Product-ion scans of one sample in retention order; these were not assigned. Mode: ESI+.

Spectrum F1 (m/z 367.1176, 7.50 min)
Product m/z = 58.9480 82.9210 84.9241 91.0250 104.9410 135.0021 158.8671 162.9250 187.1281 191.0040 202.9980 226.0160 231.0980 240.9250 244.0540 249.0320 250.9220 271.1220 288.8130 299.0010 307.1200 308.9570
I = 15.3 11.8 16.7 43.8 93.9 36.4 12.0 22.6 13.4 40.1 26.6 62.5 17.0 45.0 100.0 50.5 15.7 12.1 11.3 20.8 12.1 16.6

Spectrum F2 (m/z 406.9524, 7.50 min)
Product m/z = 80.9011 82.9911 90.9280 102.1011 105.0151 135.0540 144.9230 158.8750 193.1761 203.0600 221.0580 231.0171 270.8940 278.9280 280.7910 288.9460 290.9700 292.7761 306.8160 347.0680 348.9290 366.8570
I = 21.6 15.7 12.3 9.0 10.6 100.0 7.1 6.3 6.9 33.1 6.4 5.3 34.3 5.3 5.9 15.1 9.0 11.6 7.1 9.1 10.9 5.2

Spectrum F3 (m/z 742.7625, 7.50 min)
Product m/z = 135.0190 158.9110 206.9000 216.8831 218.8790 226.9780 266.7310 276.7001 296.9051 335.0860 344.8030 352.9170 368.7570 372.9391 402.8000 410.8581 412.8120 424.9380 471.1230 480.7750 510.7480 549.0211
I = 13.6 14.7 15.3 100.0 33.7 50.4 18.6 14.6 12.7 10.7 15.9 13.7 11.1 10.7 43.2 27.2 32.7 19.1 13.9 20.4 14.5 12.2

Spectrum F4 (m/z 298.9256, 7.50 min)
Product m/z = 57.0560 64.9340 68.9930 80.9620 82.9670 85.0750 91.0580 104.9800 123.0620 135.1091 162.9211 170.9720 199.1201 201.9821 211.0171 213.1051 222.8901 227.1000 231.0930 239.1841 240.9250 280.9920
I = 6.7 10.4 10.4 52.2 18.5 8.0 24.3 100.0 11.7 8.4 34.4 7.4 5.6 8.2 5.7 9.1 12.9 6.3 10.3 5.9 34.4 26.2

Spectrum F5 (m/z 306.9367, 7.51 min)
Product m/z = 64.9790 80.9180 82.9090 90.9361 99.0300 120.9441 123.1030 163.9860 164.9701 166.0520 169.0551 170.8910 191.0770 192.9871 201.0670 213.0180 234.9570 239.0130 246.8151 249.0350 256.8870 289.2120
I = 10.7 33.3 11.2 100.0 8.0 31.7 10.9 27.1 16.0 19.4 11.8 55.5 54.2 9.9 8.7 17.6 8.0 11.1 10.2 94.2 7.9 20.0

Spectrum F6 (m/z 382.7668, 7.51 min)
Product m/z = 81.0041 82.9081 126.0470 128.9091 134.9410 140.9981 188.9851 196.9131 198.8950 203.0741 206.9620 208.9160 216.0020 241.9810 246.8760 259.9900 314.9410 322.8500 325.0140 343.1080
I = 42.1 15.8 5.1 4.2 11.5 8.0 8.8 9.0 11.3 100.0 8.0 5.1 12.6 26.0 9.7 6.2 5.3 8.8 11.7 8.1

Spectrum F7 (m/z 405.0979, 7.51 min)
Product m/z = 80.9341 82.9561 90.9631 104.9350 135.0480 142.8200 158.8870 164.9471 200.8920 208.9361 210.9280 216.8940 218.9850 220.8920 225.0570 230.9100 268.9221 278.7760 286.9870 288.9731 336.8410 346.8371
I = 100.0 52.9 52.3 69.4 44.6 17.0 17.3 22.5 34.2 22.3 23.5 32.1 29.2 23.9 29.5 18.2 33.7 23.6 23.4 31.1 23.5 17.0

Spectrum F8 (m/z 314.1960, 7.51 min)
Product m/z = 54.9300 56.9760 57.9731 79.0561 81.0691 86.0500 91.0311 92.0720 99.0870 100.0400 102.0990 119.8960 123.1130 148.9620 149.9810 152.9890 159.0640 182.0760 216.1900 225.0201 226.0550
I = 65.7 4.8 5.7 5.1 39.1 7.4 100.0 57.5 12.2 9.6 4.5 5.4 11.9 44.7 37.5 4.1 4.5 5.6 12.6 74.9 5.0

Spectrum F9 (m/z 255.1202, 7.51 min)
Product m/z = 55.0000 56.9610 69.0650 83.0160 90.9590 95.0381 97.0741 99.0750 111.1500 114.0300 121.0991 123.0411 124.9550 129.0770 133.0620 134.9970 137.0181 138.9091 181.1210 195.0840 197.0391 237.1280
I = 51.8 89.4 42.3 85.4 53.0 40.5 37.3 54.6 32.6 50.0 33.1 100.0 43.6 51.4 46.0 52.7 33.1 51.7 28.1 28.7 37.0 36.3

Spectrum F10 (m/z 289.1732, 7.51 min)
Product m/z = 80.8820 87.9840 90.9331 99.0601 105.0220 148.0981 165.9700 168.9651 220.9861
I = 6.0 5.0 57.1 6.1 7.6 100.0 62.8 5.2 8.8

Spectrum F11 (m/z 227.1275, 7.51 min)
Product m/z = 54.9571 83.0721 90.9710
I = 22.2 10.7 100.0

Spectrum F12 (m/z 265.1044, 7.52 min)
Product m/z = 56.9590 61.8950 80.9440 82.9001 84.1200 98.9370 102.1011 116.9160 123.0600 128.8510 134.9431 143.0200 144.9690 149.0510 159.0421 163.0110 177.1500 184.1810 202.1300 205.0490 207.0390 223.0200
I = 6.6 4.2 100.0 6.4 7.6 16.1 16.0 5.1 10.1 17.0 8.7 5.4 15.6 9.9 14.6 7.3 5.2 5.9 9.5 9.8 5.7 9.2

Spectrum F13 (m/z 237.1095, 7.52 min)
Product m/z = 56.9570 58.9850 68.9810 81.0370 83.0130 90.9320 93.0660 95.0510 104.9870 107.0681 109.0130 119.0330 121.1361 135.0130 137.1570 161.0380 163.0920 177.0690 179.1351 191.0800 218.9780 219.9590
I = 54.3 54.3 26.3 45.9 40.4 100.0 30.8 57.3 25.0 35.9 47.9 31.2 61.7 64.5 37.5 37.1 25.7 60.5 54.4 43.5 32.4 64.0

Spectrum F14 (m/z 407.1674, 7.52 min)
Product m/z = 80.9201 82.9500 90.9650 102.0411 105.0030 135.0150 143.0910 144.9081 158.8990 202.9731 227.0210 231.0080 270.8750 280.9861 288.9290 291.0650 292.9670 339.0180 346.9001 361.0310 389.1980
I = 11.9 10.0 12.0 4.6 8.6 100.0 5.7 9.3 8.4 35.2 5.9 4.7 21.6 4.1 10.7 5.7 10.3 14.4 5.9 5.9 4.5

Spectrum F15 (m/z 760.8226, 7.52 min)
Product m/z = 90.9620 135.1070 159.0730 216.8610 218.9761 226.9480 295.0160 315.1050 352.8030 353.1360 361.0540 362.7490 363.1170 370.9951 390.7000 420.6960 421.0800 430.6950 438.9530 488.7810 499.1040 506.9020
I = 10.1 11.3 9.1 84.3 14.9 100.0 12.6 8.5 16.4 16.6 8.4 14.8 9.0 8.3 11.6 11.8 10.9 10.3 9.6 16.2 15.1 9.0

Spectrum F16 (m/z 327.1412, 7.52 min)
Product m/z = 64.9150 83.0250 90.9240 99.0331 121.0770 123.0601 137.1590 152.8860 175.0280 181.0750 191.0450 200.8760 208.9860 229.1470 231.0660 232.9560 250.9650 253.0820 258.9900 266.8600 268.8700 309.0630
I = 17.2 14.4 10.0 77.7 10.6 15.9 7.9 8.2 11.3 9.7 100.0 7.6 8.8 7.2 7.2 18.4 13.6 9.2 8.6 10.5 10.3 8.8

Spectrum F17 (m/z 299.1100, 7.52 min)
Product m/z = 57.0130 64.9051 68.9590 80.9491 82.9970 84.0951 90.9530 97.0351 104.9420 123.1420 135.0571 145.0660 162.9170 172.9380 231.0310 238.9930 240.9220 253.0410 257.0640 271.1400 280.9850 283.0280
I = 11.0 11.6 9.7 49.9 21.4 6.7 29.2 6.6 100.0 13.4 14.2 6.8 35.0 6.7 11.0 10.5 44.0 6.6 6.0 6.1 33.6 10.8

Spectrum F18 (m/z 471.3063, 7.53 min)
Product m/z = 81.0420 101.0760 102.0461 103.1011 123.1031 133.0110 159.1311 162.0701 184.1541 201.0350 202.0650 210.1270 216.1501 228.0670 231.1021 258.1990 302.1071 371.2211 372.2701 390.0760 414.1071 425.0641
I = 14.6 6.8 52.3 12.8 39.2 12.1 8.6 6.3 14.3 8.2 6.5 14.2 94.7 6.3 5.9 100.0 7.9 8.0 27.4 11.9 5.9 6.0

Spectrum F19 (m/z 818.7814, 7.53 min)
Product m/z = 90.9511 134.9781 158.8920 206.9520 216.9450 226.9520 284.9820 310.9300 342.9660 352.7090 353.0670 410.8410 411.2261 420.9191 430.9290 450.8461 488.9800 496.6850 501.0540 506.8631 526.9500 572.5630
I = 13.8 10.5 14.6 13.4 100.0 82.7 13.0 12.5 12.4 16.4 15.3 28.3 20.9 23.1 11.5 12.1 26.3 10.6 12.6 15.8 10.8 11.0

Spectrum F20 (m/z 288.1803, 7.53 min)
Product m/z = 57.9090 59.9330 73.9051 80.9681 82.9830 85.0120 95.0930 99.0161 100.0280 109.0030 123.0391 147.0741 156.1810 159.8720 162.0640 164.1031 165.0460 176.1070 188.0440 215.8240 220.0380 229.0551
I = 15.9 9.5 90.0 13.7 25.3 100.0 11.1 12.7 27.4 10.0 14.2 77.9 9.1 10.4 51.5 12.4 64.5 26.4 13.4 12.4 12.0 9.7

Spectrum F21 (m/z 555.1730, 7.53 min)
Product m/z = 80.9031 104.9990 134.9530 158.9191 191.0720 216.1120 216.9120 227.0220 230.9110 233.0470 240.9241 248.9940 283.0280 292.9730 299.0370 301.0491 313.0990 341.2740 350.8730 361.2260 366.9260 436.9690
I = 26.4 24.8 26.6 25.3 27.2 36.1 78.3 50.9 83.4 25.0 100.0 26.1 33.2 48.4 32.9 24.0 23.6 38.8 24.8 30.2 33.9 26.5

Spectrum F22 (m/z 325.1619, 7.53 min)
Product m/z = 56.9930 62.9600 80.9400 82.9550 91.0480 109.0650 121.0220 123.0940 135.0760 140.9370 148.9700 158.8470 188.9510 193.1000 205.0130 206.9411 209.0081 237.0970 256.9081 264.9991 267.0150 279.1251
I = 18.6 19.2 100.0 33.8 19.2 26.8 25.1 30.2 25.4 28.9 20.7 19.0 87.0 39.1 28.0 42.1 27.0 19.9 26.8 21.8 55.9 22.8

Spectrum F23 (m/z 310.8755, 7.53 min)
Product m/z = 73.0820 83.0300 91.0301 107.0121 123.0730 135.0320 140.8750 162.9871 175.0390 185.0700 191.0510 214.7950 221.0621 223.0790 225.0591 230.9580 237.1221 239.0490 242.9110 251.1010 252.9830 293.0490
I = 19.6 6.8 30.2 12.2 9.4 72.5 7.4 7.5 67.4 7.4 7.2 6.4 82.1 5.6 40.2 26.7 5.7 100.0 27.7 6.2 20.6 5.8

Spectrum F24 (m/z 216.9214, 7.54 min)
Product m/z = 55.0151 80.9461 83.1100 91.0161 101.0881 111.0281 129.0331 155.0500 173.1281
I = 9.1 100.0 11.1 26.8 5.6 23.2 4.9 31.6 13.8

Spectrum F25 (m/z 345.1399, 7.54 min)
Product m/z = 80.9010 82.9361 90.9731 102.0830 122.9840 140.9030 158.9640 188.9340 203.0270 204.0181 216.9350 218.9620 221.9530 287.0350
I = 32.2 27.8 25.7 8.9 8.3 9.4 6.2 5.7 9.2 30.6 5.5 8.2 100.0 8.5

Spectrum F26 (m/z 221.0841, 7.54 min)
Product m/z = 73.0510 75.0161 83.0200 90.9781 92.9901 95.1090 97.0180 104.9621 107.0171 109.1501 121.0560 123.0380 135.1711 145.1090 148.9140 162.9360 177.0320 179.0620 205.0420 209.1260
I = 19.0 7.9 5.6 21.9 10.6 4.4 7.0 4.5 4.8 4.6 4.7 7.3 7.9 4.2 100.0 4.4 9.5 4.4 22.7 6.9

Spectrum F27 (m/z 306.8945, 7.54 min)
Product m/z = 64.9570 80.9340 90.9771 99.0200 120.9741 135.0090 158.9120 163.9460 165.0341 166.0600 169.0180 170.9530 187.0390 188.9570 191.0401 213.1080 228.8910 238.8920 246.9400 249.0011 264.9350 288.9890
I = 12.9 37.9 100.0 10.1 36.0 14.5 9.0 13.8 20.7 15.3 9.4 55.2 10.0 14.4 76.4 20.5 10.4 13.3 15.6 74.1 8.9 8.0

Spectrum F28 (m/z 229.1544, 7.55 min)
Product m/z = 54.9540 69.0001 80.9150 83.1040 88.0870 90.8960 93.0611 95.0340 100.0331 104.9680 108.1100 109.0520 114.0630 115.0920 123.1600 142.0241 211.0921 229.1561
I = 6.3 14.7 9.7 4.3 9.5 9.5 6.2 3.8 78.2 3.2 4.3 4.3 10.6 9.4 4.5 5.4 4.1 100.0

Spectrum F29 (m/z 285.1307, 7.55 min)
Product m/z = 80.9891 88.0540 91.0281 99.0210 123.1010 143.0130 143.9830 148.9730 159.0141 216.9971
I = 100.0 5.2 35.6 5.0 6.3 4.7 4.7 12.2 5.6 4.2

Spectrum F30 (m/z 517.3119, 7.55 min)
Product m/z = 73.0500 90.9940 102.1380 123.0300 137.0670 181.0370 195.0680 197.0370 200.2370 221.1371 225.0730 239.1451 255.0830 257.1201 302.1180 311.0780 313.0330 328.1100 329.2070 381.0050 449.3230 459.1710
I = 16.1 17.5 100.0 48.5 18.9 15.4 19.0 15.2 48.7 34.9 31.2 42.0 36.5 48.2 43.2 15.0 25.3 16.4 17.1 15.6 69.3 20.7

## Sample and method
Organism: Homo sapiens
Mass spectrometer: Orbitrap Eclipse
Preparation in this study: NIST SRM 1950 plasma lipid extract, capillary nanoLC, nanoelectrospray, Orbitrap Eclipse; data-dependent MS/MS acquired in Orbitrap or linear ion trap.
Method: MS/MS in quadrupole linear ion trap
Material: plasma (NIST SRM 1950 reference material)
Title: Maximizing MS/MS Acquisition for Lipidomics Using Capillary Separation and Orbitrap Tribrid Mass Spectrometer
